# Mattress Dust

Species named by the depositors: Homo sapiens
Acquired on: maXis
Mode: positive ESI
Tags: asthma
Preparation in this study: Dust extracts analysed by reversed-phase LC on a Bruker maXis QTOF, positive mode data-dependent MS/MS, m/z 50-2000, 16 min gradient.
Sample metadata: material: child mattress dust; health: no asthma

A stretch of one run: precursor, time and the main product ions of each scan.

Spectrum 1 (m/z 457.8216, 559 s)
M/Z	RA
133.0849	100.0
166.0882	61.5
177.1120	74.3
221.1422	51.3
289.1625	44.6
377.2158	89.5
413.2819	45.9
419.2226	36.8
437.2295	63.5

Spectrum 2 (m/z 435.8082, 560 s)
M/Z	RA
133.0848	100.0
177.1127	67.9
377.2089	78.0

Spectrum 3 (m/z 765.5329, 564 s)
M/Z	RA
765.5329	100.0

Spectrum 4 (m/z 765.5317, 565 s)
M/Z	RA
177.1086	1.4
765.5312	100.0

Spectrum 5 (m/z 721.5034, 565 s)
M/Z	RA
701.5305	0.8
721.5054	100.0

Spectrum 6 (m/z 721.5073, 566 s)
M/Z	RA
133.0898	0.6
721.5063	100.0

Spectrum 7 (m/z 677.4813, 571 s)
M/Z	RA
677.4824	100.0

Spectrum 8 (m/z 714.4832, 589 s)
M/Z	RA
133.0845	88.8
144.0782	32.9
166.0902	64.1
177.1112	100.0
188.0990	33.1
210.1162	32.6
221.1382	34.1
289.1563	28.3
311.2933	40.7
312.2935	38.1
375.2010	36.7
437.2345	25.0
529.3641	28.8

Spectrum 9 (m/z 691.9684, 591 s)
M/Z	RA
133.0852	94.6
144.0784	29.0
155.0975	26.4
166.0895	33.5
177.1124	100.0
188.1007	32.3
210.1145	34.7
221.1388	26.0
333.1884	40.7
419.2234	21.6
481.2518	25.4

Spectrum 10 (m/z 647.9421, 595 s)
M/Z	RA
133.0840	100.0
144.0779	97.3
166.0881	60.3
177.1105	97.3
188.1018	37.2
199.1227	31.7
210.1172	28.8
229.1846	39.5
232.1220	28.6
289.1628	26.9
311.2909	23.5
333.1862	39.9
377.2177	54.8
417.1828	22.0
421.2324	31.5
646.4052	48.5

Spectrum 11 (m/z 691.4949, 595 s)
M/Z	RA
177.1104	1.6
691.4932	100.0

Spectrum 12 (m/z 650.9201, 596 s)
M/Z	RA
133.0866	7.5
144.0749	9.0
166.0911	12.8
177.1136	7.7
333.1844	6.1
647.4681	49.8
648.4724	47.3
650.9222	100.0

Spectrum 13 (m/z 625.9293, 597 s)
M/Z	RA
113.1324	13.3
133.0851	100.0
144.0761	48.1
166.0891	31.5
177.1109	55.4
188.1028	20.3
221.1370	21.9
283.2617	41.8
289.1568	19.3
333.1812	17.9
377.2142	24.7
421.2397	19.2
443.2967	16.8
567.2971	16.4

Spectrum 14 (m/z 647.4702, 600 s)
M/Z	RA
647.4694	100.0

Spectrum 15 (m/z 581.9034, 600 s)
M/Z	RA
124.0783	5.9
133.0847	19.7
134.0863	6.5
144.0756	17.8
166.0889	18.2
177.1112	24.9
188.1042	5.5
283.2619	100.0
284.2641	9.6
377.2160	12.2
421.2412	4.8
441.3219	5.0
471.3213	5.1
569.3092	5.8

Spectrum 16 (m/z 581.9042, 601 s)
M/Z	RA
133.0858	27.1
144.0767	10.3
166.0892	16.3
177.1124	29.8
178.1130	9.9
188.1018	9.8
221.1390	17.6
283.2619	100.0
284.2650	16.1
289.1552	10.0
311.2984	13.4
333.1907	29.8
377.2136	29.4
441.3143	11.1

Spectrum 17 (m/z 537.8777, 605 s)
M/Z	RA
133.0858	100.0
144.0791	25.5
166.0888	58.7
177.1117	46.1
221.1392	37.5
283.2644	32.7
375.1974	23.4
377.2109	78.2
525.2814	37.1

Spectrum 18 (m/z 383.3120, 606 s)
M/Z	RA
212.2355	2.6
338.3789	5.0
350.3743	5.0
368.3846	13.2
383.3121	100.0

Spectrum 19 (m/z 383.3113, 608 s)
M/Z	RA
212.2358	4.6
338.3778	6.7
350.3693	11.9
368.3847	16.1
383.3100	100.0

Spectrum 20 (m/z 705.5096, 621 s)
M/Z	RA
133.0875	1.5
705.5099	100.0

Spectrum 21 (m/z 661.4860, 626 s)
M/Z	RA
661.3306	1.4
661.4861	100.0

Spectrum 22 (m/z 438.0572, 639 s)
M/Z	RA
142.0403	7.4
172.9686	6.7
216.0661	5.9
217.0693	6.2
251.0386	5.9
252.0463	14.2
254.0415	5.5
280.0326	6.6
281.0389	6.4
287.0105	5.3
343.0017	99.8
344.0027	31.0
344.9981	100.0
346.0012	14.3
346.9982	16.7
361.0099	19.9
362.0094	7.0
363.0099	12.7

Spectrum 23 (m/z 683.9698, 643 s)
M/Z	RA
133.0852	78.7
144.0764	73.6
166.0887	21.7
177.1112	100.0
188.1038	29.3
210.1143	27.9
221.1373	24.4
254.1398	22.0
333.1941	25.1
375.2002	20.2
377.2111	29.3
421.2367	21.1

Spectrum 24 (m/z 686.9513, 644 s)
M/Z	RA
144.0768	9.4
166.0882	5.5
177.1139	7.6
188.1016	6.1
221.1365	4.1
287.1491	4.0
333.1909	5.0
377.2155	3.6
421.2439	6.9
422.2388	3.4
657.3752	3.8
686.9512	100.0

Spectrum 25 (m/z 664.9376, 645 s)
M/Z	RA
133.0852	6.5
144.0746	10.2
166.0886	5.4
177.1124	6.8
210.1122	5.6
287.1432	3.8
377.2068	4.1
421.2384	5.5
657.3818	4.7
664.9338	100.0

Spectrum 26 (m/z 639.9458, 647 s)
M/Z	RA
133.0874	73.5
144.0761	82.1
166.0855	43.2
177.1116	100.0
188.1002	63.0
221.1386	44.9
265.1604	27.7
311.3037	29.3
333.1835	50.3
377.2103	42.0
421.2382	35.8
529.3755	25.5

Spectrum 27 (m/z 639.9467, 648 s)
M/Z	RA
97.1009	32.1
102.0659	21.3
133.0849	100.0
144.0760	74.9
155.0981	19.1
166.0878	77.3
177.1117	42.6
188.1017	18.2
210.1133	24.3
221.1363	29.2
232.1244	18.0
239.1504	21.9
333.1893	27.4
377.2096	19.3
421.2344	25.9
463.2523	19.3
501.3463	19.6

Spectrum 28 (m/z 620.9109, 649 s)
M/Z	RA
133.0833	6.5
144.0748	4.5
166.0905	4.7
177.1124	8.5
188.1020	4.3
221.1339	4.2
333.1801	4.4
377.2095	4.5
617.4523	4.7
620.9125	100.0

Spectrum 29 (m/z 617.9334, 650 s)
M/Z	RA
102.0690	10.5
133.0864	59.7
144.0773	54.0
166.0896	41.6
177.1108	51.3
188.1017	35.9
210.1126	15.4
221.1380	20.1
265.1560	10.7
289.1581	16.3
333.1883	21.7
377.2098	16.4
421.2371	16.3
441.3162	13.2
557.3907	15.8
569.3162	11.8
613.3376	31.5
615.4423	100.0

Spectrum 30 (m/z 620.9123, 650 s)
M/Z	RA
133.0859	6.9
144.0745	8.4
166.0862	8.5
177.1106	7.3
188.1011	4.4
221.1439	4.2
243.1213	3.4
333.1924	4.1
419.2179	3.4
613.3425	3.5
620.9122	100.0

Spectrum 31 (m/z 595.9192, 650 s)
M/Z	RA
111.1181	16.7
133.0856	50.4
144.0759	53.2
166.0896	37.3
177.1117	100.0
188.0995	34.1
221.1367	20.6
311.2939	16.5
333.1908	16.7
377.2111	40.8
378.2176	21.6
421.2379	37.6
523.2816	20.0

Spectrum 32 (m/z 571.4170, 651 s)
M/Z	RA
571.4171	100.0

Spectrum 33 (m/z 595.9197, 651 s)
M/Z	RA
133.0862	93.7
144.0763	79.4
155.0979	20.7
166.0889	41.2
177.1119	100.0
188.1039	21.6
210.1136	44.6
221.1379	44.6
289.1501	22.0
333.1902	18.2
377.2128	40.9
385.3670	16.8
419.2227	21.0
421.2400	37.9
457.3228	15.5
569.3002	15.7

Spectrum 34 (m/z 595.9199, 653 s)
M/Z	RA
133.0871	100.0
144.0742	71.5
166.0875	57.5
177.1112	39.8
222.1461	30.9
375.1989	29.0

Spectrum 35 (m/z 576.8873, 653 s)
M/Z	RA
133.0847	10.5
144.0753	13.5
166.0890	13.5
177.1129	9.2
333.1777	6.6
378.2161	6.5
576.8851	100.0

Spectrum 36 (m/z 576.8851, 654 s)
M/Z	RA
133.0867	8.6
166.0915	9.0
177.1127	9.7
377.2120	14.0
569.3214	11.5
576.8829	100.0

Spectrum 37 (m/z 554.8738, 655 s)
M/Z	RA
133.0842	9.9
144.0770	16.2
166.0885	8.0
526.2933	7.0
554.8716	100.0

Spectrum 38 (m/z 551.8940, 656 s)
M/Z	RA
131.0691	37.2
133.0858	100.0
144.0775	67.3
166.0887	69.4
177.1124	92.3
333.1852	28.4
377.2142	42.5
422.2401	30.8
525.2880	41.5
527.3770	26.3

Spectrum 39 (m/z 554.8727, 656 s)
M/Z	RA
133.0860	8.6
144.0786	9.3
166.0884	6.7
177.1089	11.6
375.1955	5.5
377.2147	8.1
419.2211	5.1
421.2412	5.4
471.3296	6.4
554.8736	100.0

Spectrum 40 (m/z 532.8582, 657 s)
M/Z	RA
133.0853	6.0
144.0752	12.4
166.0853	5.4
177.1100	5.2
333.1861	6.4
377.2181	5.2
421.2386	3.7
465.2644	5.3
481.2598	4.9
525.2838	8.5
532.8587	100.0

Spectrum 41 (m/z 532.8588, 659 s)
M/Z	RA
133.0854	11.7
144.0758	7.8
177.1107	7.8
532.8585	100.0

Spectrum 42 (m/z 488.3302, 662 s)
M/Z	RA
133.0851	11.6
177.1167	8.8
481.2671	5.6
488.3292	100.0

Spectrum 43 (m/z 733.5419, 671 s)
M/Z	RA
733.5419	100.0

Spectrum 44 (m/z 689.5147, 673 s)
M/Z	RA
689.5163	100.0

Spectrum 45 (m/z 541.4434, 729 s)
M/Z	RA
539.4280	53.8
541.4423	100.0
